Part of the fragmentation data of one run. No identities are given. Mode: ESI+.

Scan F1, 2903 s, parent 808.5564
#1 623.492 ... 100
#2 183.952 ... 44
#3 667.612 ... 34
#4 609.618 ... 32
#5 393.331 ... 19
#6 601.395 ... 14
#7 776.646 ... 13
#8 721.543 ... 12
#9 532.258 ... 10
#10 607.643 ... 8
#11 480.214 ... 8
#12 790.590 ... 7
#13 671.474 ... 7
#14 636.560 ... 6
#15 313.370 ... 6
#16 412.045 ... 6
#17 727.940 ... 6
#18 441.378 ... 5

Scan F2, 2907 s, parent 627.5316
#1 627.525 ... 100
#2 371.232 ... 42
#3 345.225 ... 36
#4 313.286 ... 31
#5 341.248 ... 28
#6 339.261 ... 19
#7 265.172 ... 18
#8 203.104 ... 16
#9 239.204 ... 14
#10 340.214 ... 14
#11 215.085 ... 12
#12 297.214 ... 12
#13 289.237 ... 11
#14 201.059 ... 11
#15 553.452 ... 10
#16 145.025 ... 9
#17 571.497 ... 9
#18 131.037 ... 9

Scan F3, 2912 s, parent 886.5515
#1 702.577 ... 100
#2 627.560 ... 29
#3 789.628 ... 26
#4 869.769 ... 22
#5 828.425 ... 11
#6 371.406 ... 4
#7 280.182 ... 4
#8 829.684 ... 3
#9 577.398 ... 3
#10 608.716 ... 3
#11 700.849 ... 3
#12 878.736 ... 3
#13 652.728 ... 2
#14 651.613 ... 2
#15 804.474 ... 2
#16 870.672 ... 2

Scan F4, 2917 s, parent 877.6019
#1 791.739 ... 100
#2 633.556 ... 96
#3 793.681 ... 62
#4 860.949 ... 59
#5 626.515 ... 57
#6 858.875 ... 55
#7 517.291 ... 48
#8 718.853 ... 35
#9 859.537 ... 35
#10 652.587 ... 34
#11 846.441 ... 33
#12 588.378 ... 27
#13 695.471 ... 25
#14 583.754 ... 25
#15 350.416 ... 24
#16 789.617 ... 23
#17 639.501 ... 21
#18 191.065 ... 20

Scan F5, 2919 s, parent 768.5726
#1 551.503 ... 100
#2 184.073 ... 35
#3 313.273 ... 18
#4 239.236 ... 8
#5 95.086 ... 6
#6 109.101 ... 3
#7 651.499 ... 3

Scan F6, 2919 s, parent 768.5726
#1 627.567 ... 100
#2 768.578 ... 89
#3 551.628 ... 73
#4 628.249 ... 26
#5 270.054 ... 16
#6 341.315 ... 13
#7 328.297 ... 12
#8 626.811 ... 12
#9 198.942 ... 9
#10 386.212 ... 6
#11 184.114 ... 6
#12 683.787 ... 5
#13 187.120 ... 5

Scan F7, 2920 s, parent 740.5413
#1 724.393 ... 100
#2 552.511 ... 98
#3 706.294 ... 79
#4 696.482 ... 76
#5 561.649 ... 74
#6 643.524 ... 49
#7 560.632 ... 46
#8 723.556 ... 46
#9 678.404 ... 42
#10 600.594 ... 27
#11 578.585 ... 24
#12 626.578 ... 23
#13 579.590 ... 20
#14 682.696 ... 15
#15 553.215 ... 13
#16 695.832 ... 11
#17 303.366 ... 10
#18 559.890 ... 10

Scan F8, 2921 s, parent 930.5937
#1 872.720 ... 100
#2 912.776 ... 65
#3 912.138 ... 39
#4 913.771 ... 37
#5 651.623 ... 28
#6 898.781 ... 27
#7 348.155 ... 22
#8 469.407 ... 22
#9 279.060 ... 18
#10 625.437 ... 13
#11 347.266 ... 13
#12 484.508 ... 12
#13 639.487 ... 12
#14 619.428 ... 11
#15 652.645 ... 11
#16 629.735 ... 11
#17 832.725 ... 10
#18 829.699 ... 10

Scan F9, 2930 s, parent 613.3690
#1 501.245 ... 100
#2 500.243 ... 48
#3 557.308 ... 24
#4 445.183 ... 10
#5 444.180 ... 8
#6 556.305 ... 5
#7 499.240 ... 5

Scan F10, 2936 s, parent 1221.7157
#1 611.289 ... 100
#2 555.290 ... 30
#3 499.355 ... 13
#4 1163.660 ... 6
#5 1162.161 ... 4
#6 503.344 ... 2
#7 1185.761 ... 2

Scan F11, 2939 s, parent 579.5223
#1 265.212 ... 100
#2 322.333 ... 74
#3 239.255 ... 59
#4 267.236 ... 43
#5 321.164 ... 40
#6 266.217 ... 39
#7 247.294 ... 39
#8 505.576 ... 32
#9 240.266 ... 32
#10 323.378 ... 19
#11 164.205 ... 14
#12 249.103 ... 11
#13 179.208 ... 11
#14 137.083 ... 10
#15 487.535 ... 10
#16 392.776 ... 9
#17 305.265 ... 9
#18 136.134 ... 8

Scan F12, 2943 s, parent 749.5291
#1 732.612 ... 100
#2 184.074 ... 74
#3 651.655 ... 50
#4 652.630 ... 35
#5 608.604 ... 34
#6 311.360 ... 29
#7 577.498 ... 28
#8 368.383 ... 19
#9 730.600 ... 18
#10 538.458 ... 15
#11 718.210 ... 14
#12 341.373 ... 12
#13 496.312 ... 12
#14 653.476 ... 10
#15 437.180 ... 9
#16 713.147 ... 7
#17 565.371 ... 7
#18 265.110 ... 7

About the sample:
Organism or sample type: Mus musculus
MS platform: LTQ Orbitrap Velos
Strain: C57BL/6J
Method: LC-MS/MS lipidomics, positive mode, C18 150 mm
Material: brain cortex
Time: 2 days
Extract: MPLEx chloroform/methanol, lipid phase
Treatment: mock (PBS)
Dataset: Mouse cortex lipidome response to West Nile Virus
